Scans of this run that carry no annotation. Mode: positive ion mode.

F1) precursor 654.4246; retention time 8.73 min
strong (>30%): 618.4474 619.4500 620.4465 654.4248
medium (5-30%): 621.4470 652.5803 652.6374
weak (<5%): 105.0412 283.2484 582.4651 622.4421 651.5820 652.4955

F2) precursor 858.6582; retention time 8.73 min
strong (>30%): 858.6567
medium (5-30%): 262.1274 616.3950
weak (<5%): 165.0627 224.1474 246.1310 376.1992 474.3000 503.3073 504.3063 504.4018 505.3196 590.4379 617.3979 618.4709 619.4764 651.3087 703.5165 745.5730 855.4746 856.6301

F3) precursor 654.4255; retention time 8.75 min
strong (>30%): 618.4481 619.4503 620.4464 654.4240
medium (5-30%): 621.4510 652.5754 652.6313
weak (<5%): 105.0426 134.0721 283.2518 372.3556 380.1736 582.4638 622.4493 651.5739

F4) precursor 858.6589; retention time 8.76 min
strong (>30%): 858.6593
medium (5-30%): 262.1269 376.2010 503.3045
weak (<5%): 224.1489 263.1305 377.1989 377.2346 463.3290 504.3134 504.4029 590.4369 616.3943 617.3992 618.4718 619.4675 703.5355 704.5278 745.5776 746.5742 855.4627 856.6431

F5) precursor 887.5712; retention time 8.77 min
strong (>30%): 539.2386 884.6739 885.5580 887.5692
medium (5-30%): 515.2380 575.2630 576.2651 591.2614 593.2357 608.2634 609.2725 611.2523 615.2596 651.3235 652.3217 885.6724
weak (<5%): 224.1482 262.1265 376.1994 516.2388 592.2646 594.2384

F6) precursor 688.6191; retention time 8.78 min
strong (>30%): 688.6187
medium (5-30%): 652.4086 654.4025 685.6640 686.6809
weak (<5%): 155.0275 168.0365 169.0424 225.1107 330.3043 406.3168 599.5801 600.5264 601.5255 616.4314 618.5379 653.4104 655.4109 685.4398 685.5569 686.4423 686.6154

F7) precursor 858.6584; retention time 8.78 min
strong (>30%): 858.6590
medium (5-30%): 262.1297 376.2040 616.3926
weak (<5%): 224.1509 247.1297 263.1295 377.2102 463.3353 474.3033 503.3043 504.3901 505.4025 590.4384 591.4454 617.4083 618.4051 618.4702 619.4702 703.5165 745.5740 746.5753

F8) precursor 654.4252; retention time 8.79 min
strong (>30%): 618.4474 619.4504 620.4467 654.4256
medium (5-30%): 621.4518 652.5676
weak (<5%): 283.2545 582.4719 583.4724 651.5867 651.6270 652.4968 652.6365

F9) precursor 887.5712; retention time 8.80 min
strong (>30%): 539.2404 575.2656 884.6742 885.5569 885.6789 887.5696
medium (5-30%): 262.1287 376.1997 515.2388 516.2445 531.2366 547.2714 576.2627 591.2549 593.2394 609.2684 610.2662 611.2447 615.2559 616.3957 651.3183 652.3264

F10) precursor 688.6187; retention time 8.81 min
strong (>30%): 688.6193
medium (5-30%): 652.4103 685.6741 686.6719
weak (<5%): 168.0367 169.0417 330.3050 350.2519 406.3208 599.5777 600.5256 600.5748 601.5284 602.5204 616.4324 618.5442 653.4110 654.4084 655.4095 685.4419 685.5754 686.4452

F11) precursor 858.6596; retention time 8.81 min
strong (>30%): 858.6591
medium (5-30%): 262.1280 616.3942
weak (<5%): 224.1464 225.1532 246.1318 263.1301 376.1991 377.2029 377.2329 463.3357 503.3062 504.3094 504.4005 590.4370 617.4029 618.4714 619.4733 703.5237 704.5297 745.5705 746.5660

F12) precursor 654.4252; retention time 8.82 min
strong (>30%): 618.4469 619.4501 620.4466 654.4241
medium (5-30%): 582.4705 621.4511 652.5768
weak (<5%): 105.0420 134.0709 283.2541 571.5436 576.4342 622.4498 651.5963

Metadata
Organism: Moorena bouillonii
Instrument: impact HD
Latitude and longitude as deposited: 13.44 N, 144.63 E
Shrimp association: shrimp
Material: cyanobacterial biomass
Setting: Guam
Extract: dichloromethane-methanol (2:1)
Data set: Moorena bouillonii extracts
Keywords: Cyanobacterium, Moorena bouillonii
